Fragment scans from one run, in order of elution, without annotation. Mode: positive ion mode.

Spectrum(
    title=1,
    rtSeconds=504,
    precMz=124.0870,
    data=[(124.087, 100), (123.948, 4), (124.533, 3)]
)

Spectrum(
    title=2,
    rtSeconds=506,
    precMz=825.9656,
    data=[(825.958, 100), (263.898, 20), (285.819, 20), (581.916, 19), (765.222, 16), (693.955, 16), (251.191, 16), (184.886, 15), (243.903, 15), (175.129, 15), (266.884, 14), (473.668, 13), (357.902, 12), (242.849, 12), (453.938, 11), (677.949, 11), (339.887, 10), (228.889, 10), (583.934, 10), (177.983, 10), (780.759, 10), (279.881, 9), (687.055, 8), (736.717, 8), (234.187, 7), (593.564, 7), (694.946, 5), (475.032, 5)]
)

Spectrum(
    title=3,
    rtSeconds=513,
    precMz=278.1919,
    data=[(278.192, 100), (191.083, 50), (218.115, 19), (221.105, 16)]
)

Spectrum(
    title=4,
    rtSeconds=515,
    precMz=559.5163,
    data=[(559.515, 100), (557.429, 22), (357.213, 12), (300.740, 11), (429.349, 10), (557.372, 10), (239.999, 8), (515.319, 8), (300.119, 8), (433.280, 8), (306.843, 7), (225.141, 7), (556.955, 7), (342.783, 5), (107.966, 5), (207.930, 4)]
)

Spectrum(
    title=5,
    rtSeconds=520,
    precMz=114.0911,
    data=[(114.091, 100), (113.075, 27)]
)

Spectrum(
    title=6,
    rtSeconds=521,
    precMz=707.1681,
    data=[(707.168, 100), (203.125, 19), (373.096, 16), (223.061, 15), (297.076, 12), (117.092, 12), (226.059, 11), (299.066, 11), (299.086, 11), (285.026, 10), (87.043, 10), (371.112, 9), (139.048, 9), (301.945, 7), (400.260, 7), (371.172, 7), (705.404, 7), (690.405, 7), (577.047, 7), (195.011, 7), (300.068, 7), (467.124, 7), (356.076, 7), (449.121, 6), (233.159, 6), (279.078, 6), (523.590, 6), (431.036, 6)]
)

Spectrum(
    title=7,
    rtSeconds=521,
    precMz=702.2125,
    data=[(371.101, 100), (355.067, 89), (223.061, 61), (117.093, 40), (445.128, 37), (225.072, 35), (247.089, 35), (372.101, 31), (268.983, 29), (429.099, 28), (299.057, 27), (195.061, 24), (371.130, 22), (285.007, 21), (341.008, 20), (301.079, 20), (446.114, 20), (115.080, 19), (197.113, 18), (225.037, 17), (300.064, 17), (266.993, 17), (281.059, 17), (402.939, 17), (291.224, 17), (329.185, 17), (287.155, 16), (298.064, 16)]
)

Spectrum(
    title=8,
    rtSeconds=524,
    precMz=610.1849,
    data=[(610.186, 100), (355.068, 72), (356.075, 33), (266.992, 26), (373.079, 22), (601.044, 22), (300.064, 21), (317.813, 21), (285.011, 20), (281.047, 20), (239.076, 19), (374.087, 19), (299.053, 18), (357.082, 16), (401.001, 16), (357.051, 14), (240.037, 13), (284.050, 13), (147.066, 12), (321.182, 12), (328.951, 12), (371.109, 11), (239.103, 11), (284.811, 10), (606.904, 10), (240.097, 8), (344.963, 8), (418.993, 8)]
)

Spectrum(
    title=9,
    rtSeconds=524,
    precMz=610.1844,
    data=[(355.069, 100), (610.190, 88), (299.064, 63), (285.013, 58), (239.096, 52), (300.059, 23), (356.067, 18), (373.088, 17), (240.103, 14), (268.006, 14), (561.107, 13), (195.105, 12), (221.089, 12), (358.066, 12), (266.998, 12), (284.036, 12), (178.059, 12), (285.989, 11), (312.306, 11), (287.012, 11), (284.833, 11), (402.925, 10), (459.261, 10), (169.075, 10), (419.002, 10), (345.966, 10), (372.108, 9), (371.100, 9)]
)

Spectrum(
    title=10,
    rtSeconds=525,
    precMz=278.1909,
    data=[(278.187, 100), (218.104, 17), (231.057, 15), (191.077, 8), (233.132, 6), (231.115, 5)]
)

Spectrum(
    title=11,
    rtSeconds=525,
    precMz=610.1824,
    data=[(355.070, 100), (610.178, 95), (299.063, 54), (285.015, 50), (239.096, 35), (357.089, 31), (300.069, 24), (489.052, 21), (107.968, 17), (578.130, 17), (356.072, 15), (400.982, 15), (281.052, 14), (373.084, 14), (267.009, 12), (308.054, 12), (371.106, 11), (301.060, 11), (283.047, 10), (268.992, 10), (311.271, 10), (317.035, 10), (490.069, 10), (579.118, 9), (418.991, 9), (286.013, 9), (341.022, 9), (372.115, 9)]
)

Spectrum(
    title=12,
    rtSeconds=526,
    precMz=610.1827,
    data=[(355.070, 100), (610.185, 96), (356.069, 55), (299.060, 45), (239.094, 38), (400.979, 30), (240.093, 25), (357.073, 24), (167.058, 20), (418.993, 17), (267.989, 16), (577.119, 15), (394.838, 15), (300.064, 15), (285.005, 14), (301.056, 12), (384.965, 10), (326.943, 10), (355.028, 10), (248.988, 9), (281.054, 9), (223.080, 9), (373.120, 9), (190.898, 8), (266.988, 8), (433.049, 8), (344.951, 8), (344.977, 8)]
)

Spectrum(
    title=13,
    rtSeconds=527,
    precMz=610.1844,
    data=[(610.189, 100), (355.069, 65), (299.066, 25), (239.094, 24), (285.006, 23), (357.071, 21), (373.086, 18), (356.071, 14), (267.009, 11), (265.027, 11), (344.986, 10), (283.027, 9), (355.018, 9), (221.070, 8), (359.054, 8), (416.038, 7), (579.149, 7), (418.988, 7), (281.048, 6), (375.083, 6), (441.248, 6), (286.011, 6), (300.027, 6), (358.066, 6), (284.264, 6), (419.991, 6), (268.988, 6), (420.998, 6)]
)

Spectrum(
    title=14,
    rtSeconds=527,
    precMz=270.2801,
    data=[(270.283, 100), (227.999, 11), (149.094, 10)]
)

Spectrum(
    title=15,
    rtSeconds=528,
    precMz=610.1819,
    data=[(610.185, 100), (355.066, 95), (285.010, 55), (239.095, 39), (356.077, 29), (300.064, 22), (373.080, 20), (357.062, 19), (299.061, 13), (371.095, 13), (222.089, 13), (221.086, 11), (269.004, 11), (299.039, 10), (266.972, 10), (137.128, 10), (241.100, 9), (267.004, 9), (594.178, 8), (268.977, 8), (440.912, 8), (386.965, 8), (418.030, 8), (282.787, 8), (415.243, 7), (607.450, 7), (310.315, 7), (578.105, 7)]
)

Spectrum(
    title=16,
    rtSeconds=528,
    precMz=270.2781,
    data=[(270.280, 100), (269.141, 7), (270.215, 3)]
)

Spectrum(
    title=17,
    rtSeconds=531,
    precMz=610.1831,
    data=[(610.188, 100), (355.069, 71), (356.069, 47), (299.061, 31), (239.094, 27), (285.008, 17), (266.994, 13), (355.031, 12), (168.055, 12), (358.052, 11), (578.131, 10), (358.070, 10), (221.075, 10), (304.029, 10), (241.091, 9), (300.068, 9), (418.985, 9), (268.968, 9), (373.073, 9), (286.017, 9), (372.106, 8), (240.087, 8), (283.008, 8), (359.027, 8), (515.328, 8), (357.017, 8), (416.041, 8), (371.106, 7)]
)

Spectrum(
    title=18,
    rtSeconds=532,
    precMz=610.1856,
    data=[(610.179, 100), (355.072, 56), (239.098, 29), (356.067, 25), (221.085, 23), (285.009, 16), (357.070, 14), (283.032, 14), (419.018, 11), (225.041, 10), (255.161, 10), (373.090, 9), (595.190, 9), (158.129, 9), (240.091, 9), (304.158, 9), (402.970, 9), (198.090, 8), (222.095, 8), (374.079, 8), (203.116, 8), (288.012, 8), (359.079, 7), (385.963, 7), (299.055, 7), (416.042, 7), (420.001, 7), (359.033, 7)]
)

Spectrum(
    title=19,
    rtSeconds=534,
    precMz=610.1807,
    data=[(610.183, 100), (355.070, 81), (356.067, 47), (299.066, 29), (419.003, 29), (285.003, 25), (149.060, 22), (233.168, 21), (282.292, 19), (577.120, 19), (225.047, 18), (419.998, 18), (239.103, 17), (241.080, 16), (418.952, 16), (361.265, 15), (286.015, 14), (310.169, 13), (509.434, 13), (297.918, 13), (443.706, 13), (240.093, 12), (414.986, 12), (269.984, 11), (359.007, 11), (416.040, 10), (334.172, 10), (402.987, 10)]
)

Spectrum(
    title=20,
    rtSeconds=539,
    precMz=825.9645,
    data=[(825.974, 100), (321.934, 23), (215.147, 18), (695.926, 18), (233.186, 17), (254.922, 16), (185.946, 15), (693.961, 15), (335.825, 11), (399.057, 11), (190.906, 11), (261.910, 10), (299.921, 10), (521.116, 10), (469.943, 10), (499.984, 10), (585.905, 10), (192.864, 9), (775.467, 9), (465.917, 9), (393.259, 8), (671.619, 8), (166.095, 8), (823.550, 7), (248.921, 7), (115.078, 5), (655.294, 5)]
)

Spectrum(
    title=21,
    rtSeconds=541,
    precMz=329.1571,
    data=[(329.155, 100), (284.810, 42), (141.098, 30), (282.821, 24), (270.281, 22), (176.989, 18), (255.117, 16), (124.087, 10)]
)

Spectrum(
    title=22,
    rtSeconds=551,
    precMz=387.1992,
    data=[(387.200, 100), (385.258, 27), (304.973, 22), (333.101, 22), (315.151, 14), (339.111, 14), (341.209, 12), (385.221, 11), (329.009, 9), (94.018, 6)]
)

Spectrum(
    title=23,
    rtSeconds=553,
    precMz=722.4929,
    data=[(663.448, 100), (664.458, 85), (439.205, 72), (685.438, 48), (607.387, 43), (496.282, 33), (383.141, 32), (551.335, 32), (608.399, 30), (495.267, 29), (327.079, 27), (497.264, 22), (609.402, 19), (552.332, 13), (440.210, 12), (328.097, 10), (354.269, 10), (665.457, 10), (399.291, 9), (609.027, 9), (384.758, 9), (215.165, 9), (663.250, 8), (264.114, 8), (294.133, 8), (363.157, 8), (441.201, 8), (553.341, 8)]
)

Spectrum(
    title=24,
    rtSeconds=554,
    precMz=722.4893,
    data=[(663.450, 100), (664.457, 37), (495.261, 27), (439.201, 23), (685.440, 20), (607.399, 20), (665.453, 16), (383.134, 15), (327.083, 14), (551.331, 13), (552.338, 10), (551.509, 9), (203.128, 9), (496.262, 9), (608.405, 8), (686.467, 6), (384.143, 6), (157.106, 5), (363.176, 5), (385.028, 5), (175.129, 4), (551.292, 4), (585.377, 4), (664.594, 4), (368.991, 4), (552.134, 4)]
)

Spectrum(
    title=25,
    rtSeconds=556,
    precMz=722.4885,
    data=[(663.455, 100), (495.263, 83), (607.396, 70), (685.436, 65), (439.207, 54), (383.140, 54), (440.200, 49), (551.338, 49), (664.476, 46), (664.456, 43), (665.439, 24), (496.273, 22), (552.339, 22), (607.338, 21), (608.369, 19), (354.246, 17), (384.136, 17), (215.164, 16), (217.071, 16), (293.171, 16), (497.255, 15), (348.359, 14), (176.141, 14), (363.138, 13), (363.172, 13), (369.178, 12), (328.066, 12), (330.823, 12)]
)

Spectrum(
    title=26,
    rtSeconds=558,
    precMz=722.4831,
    data=[(663.454, 100), (664.460, 71), (685.432, 37), (551.329, 33), (495.269, 32), (439.209, 29), (607.383, 20), (328.089, 18), (665.454, 18), (496.283, 15), (663.358, 13), (233.171, 12), (384.144, 10), (233.035, 10), (115.078, 9), (686.436, 8), (440.219, 8), (357.795, 8), (216.163, 8), (327.068, 8), (553.185, 8), (383.139, 8), (675.920, 7), (413.260, 7), (203.132, 7), (353.848, 6), (663.304, 6), (465.332, 6)]
)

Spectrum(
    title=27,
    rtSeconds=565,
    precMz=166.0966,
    data=[(166.097, 100), (165.124, 17), (166.032, 9), (165.094, 7)]
)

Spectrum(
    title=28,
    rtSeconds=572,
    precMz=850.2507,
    data=[(355.074, 100), (371.100, 66), (299.059, 52), (372.103, 50), (356.072, 48), (445.122, 45), (359.033, 40), (285.011, 32), (297.086, 28), (281.051, 27), (850.260, 23), (223.068, 21), (360.034, 19), (357.073, 17), (446.123, 17), (463.131, 15), (167.056, 15), (519.141, 14), (298.083, 14), (373.090, 13), (429.090, 13), (225.039, 13), (203.124, 12), (447.100, 12), (577.137, 11), (266.998, 11), (807.996, 11), (431.073, 10)]
)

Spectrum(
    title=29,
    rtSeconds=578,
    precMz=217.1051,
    data=[(217.103, 100), (159.965, 18)]
)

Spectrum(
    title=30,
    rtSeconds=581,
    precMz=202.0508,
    data=[(202.048, 100), (175.097, 19), (196.973, 19), (179.978, 18), (174.996, 15)]
)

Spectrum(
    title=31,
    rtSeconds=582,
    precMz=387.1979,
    data=[(387.197, 100), (385.256, 20), (99.045, 16), (128.101, 15), (125.058, 12), (169.074, 12), (385.314, 12), (385.211, 9), (311.223, 9), (384.044, 9), (385.159, 8), (380.975, 7), (385.177, 7)]
)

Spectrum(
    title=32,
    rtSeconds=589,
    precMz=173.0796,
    data=[(173.079, 100), (130.087, 14)]
)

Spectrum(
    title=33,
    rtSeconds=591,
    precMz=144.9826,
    data=[(121.965, 100), (144.986, 72), (116.976, 12)]
)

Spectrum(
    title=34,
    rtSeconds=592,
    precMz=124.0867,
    data=[(124.086, 100), (123.092, 12), (123.058, 1)]
)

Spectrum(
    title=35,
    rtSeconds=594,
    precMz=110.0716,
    data=[(110.073, 100), (108.520, 32), (101.253, 25), (99.831, 6), (99.507, 5)]
)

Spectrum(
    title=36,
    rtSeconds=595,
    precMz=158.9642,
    data=[(90.977, 100)]
)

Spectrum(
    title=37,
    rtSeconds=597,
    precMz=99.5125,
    data=[(97.013, 100), (97.994, 34), (92.941, 8)]
)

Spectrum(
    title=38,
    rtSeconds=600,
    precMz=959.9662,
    data=[(959.967, 100), (958.007, 4), (461.402, 4), (250.943, 3), (333.995, 3), (663.170, 2), (209.129, 2), (370.841, 2), (174.892, 2), (226.950, 2), (234.902, 2), (789.995, 2), (545.919, 2), (623.036, 1), (544.810, 1), (907.151, 1), (347.811, 1), (945.461, 1), (922.075, 1), (825.992, 1), (423.242, 1), (714.675, 1), (882.829, 1), (940.823, 1)]
)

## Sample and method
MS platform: maXis
Preparation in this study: Extraction with 50/50 ethyl acetate/methanol, cleanup on Oasis HLB SPE cartridges (30 mg), LC-MS/MS on a maXis instrument.
Sample: run type: pooled QC
Project: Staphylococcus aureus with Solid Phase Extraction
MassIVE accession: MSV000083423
